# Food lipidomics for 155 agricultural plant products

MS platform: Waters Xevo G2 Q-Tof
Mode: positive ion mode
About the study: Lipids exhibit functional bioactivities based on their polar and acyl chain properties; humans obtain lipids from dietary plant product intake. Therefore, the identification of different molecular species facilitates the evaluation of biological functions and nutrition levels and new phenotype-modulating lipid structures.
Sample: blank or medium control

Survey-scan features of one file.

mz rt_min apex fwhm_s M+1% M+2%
251.185 4.56 1.7e2 2 - -
428.373 4.56 1.7e2 2 - -
279.159 4.57 4.8e2 3 - -
427.382 4.58 3.9e2 4 - -
301.216 4.58 3.0e2 7 - -
207.156 4.58 2.7e2 3 - -
213.184 4.58 2.0e2 1 - -
234.055 4.58 1.8e2 2 - -
155.118 4.58 3.3e2 2 - -
114.092 4.58 2.9e2 2 - -
167.032 4.58 2.7e2 4 - -
632.516 4.59 2.7e2 2 - -
139.120 4.59 1.6e2 2 - -
371.311 4.59 3.1e2 2 - -
139.124 4.59 2.4e2 2 - -
128.106 4.60 3.5e2 3 - -
142.123 4.60 2.5e2 3 - -
167.035 4.61 3.6e2 1 - -
111.089 4.61 2.1e2 1 - -
195.133 4.61 1.9e2 3 - -
436.347 4.62 2.0e2 2 - -
139.127 4.62 2.4e2 3 - -
199.166 4.62 2.2e2 4 - -
183.152 4.63 3.6e2 5 - -
338.351 4.63 2.2e2 2 - -
125.110 4.63 1.7e2 4 - -
158.153 4.64 3.1e2 2 - -
413.265 4.64 2.9e2 2 - -
156.143 4.64 1.9e2 1 - -
279.166 4.65 3.3e2 3 - -
153.130 4.65 1.6e2 2 - -
167.038 4.65 2.5e2 2 - -
670.641 4.66 5.2e2 4 - -
279.155 4.66 3.9e2 2 - -
139.122 4.67 3.3e2 3 - -
219.175 4.67 2.1e2 5 - -
559.509 4.68 5.0e2 4 - -
151.122 4.68 2.7e2 9 - -
671.652 4.70 4.0e2 2 - -
568.574 4.70 1.9e2 4 - -
199.169 4.71 2.8e2 4 - -
301.216 4.72 4.2e2 3 34 -
209.080 4.72 2.4e2 3 - -
183.144 4.73 3.0e2 4 - -
171.104 4.73 2.1e2 2 - -
158.157 4.73 2.0e2 1 - -
139.131 4.73 2.0e2 2 - -
156.141 4.74 2.6e2 2 - -
199.176 4.74 2.5e2 2 - -
153.132 4.74 2.5e2 2 - -
188.956 4.74 4.4e2 2 - -
142.126 4.74 1.7e2 2 - -
207.166 4.74 2.3e2 1 - -
151.124 4.75 3.0e2 5 - -
237.116 4.76 1.7e2 2 - -
167.030 4.77 2.0e2 2 - -
219.170 4.77 2.7e2 1 - -
687.561 4.77 2.4e2 1 - -
170.127 4.77 5.9e2 4 - -
137.107 4.78 3.3e2 2 - -
151.120 4.78 3.1e2 4 - -
251.189 4.78 2.8e2 2 - -
183.150 4.79 3.3e2 3 - -
338.342 4.79 2.4e2 2 - -
213.186 4.79 1.8e2 4 - -
125.106 4.79 1.7e2 1 - -
251.129 4.79 1.6e2 2 - -
392.281 4.80 3.2e2 2 - -
167.034 4.80 5.5e2 2 - -
156.133 4.80 2.1e2 3 - -
195.123 4.81 2.0e2 2 - -
128.105 4.82 3.2e2 4 - -
111.092 4.82 2.0e2 2 - -
158.155 4.83 1.7e2 5 - -
419.312 4.84 2.1e2 2 - -
128.111 4.84 3.0e2 2 - -
428.379 4.84 1.9e2 3 - -
199.173 4.84 3.4e2 1 - -
338.353 4.84 2.6e2 2 - -
137.103 4.85 1.7e2 2 - -
183.146 4.85 2.9e2 3 - -
139.124 4.86 2.7e2 5 - -
170.154 4.87 1.8e2 1 - -
251.191 4.87 4.1e2 2 - -
171.144 4.88 3.8e2 3 - -
207.159 4.88 2.9e2 2 - -
187.128 4.88 1.6e2 3 - -
155.121 4.89 1.7e2 3 - -
428.375 4.89 4.3e2 2 - -
279.159 4.90 4.0e2 4 - -
142.124 4.90 1.8e2 2 - -
1195.816 4.90 4.4e2 3 - -
151.123 4.90 3.6e2 3 - -
371.315 4.90 3.3e2 1 - -
156.141 4.90 2.8e2 3 - -
125.108 4.90 2.0e2 2 - -
279.097 4.91 3.7e2 2 - -
427.386 4.92 3.4e2 3 - -
1196.862 4.92 2.2e2 2 - -
234.054 4.92 2.0e2 2 - -
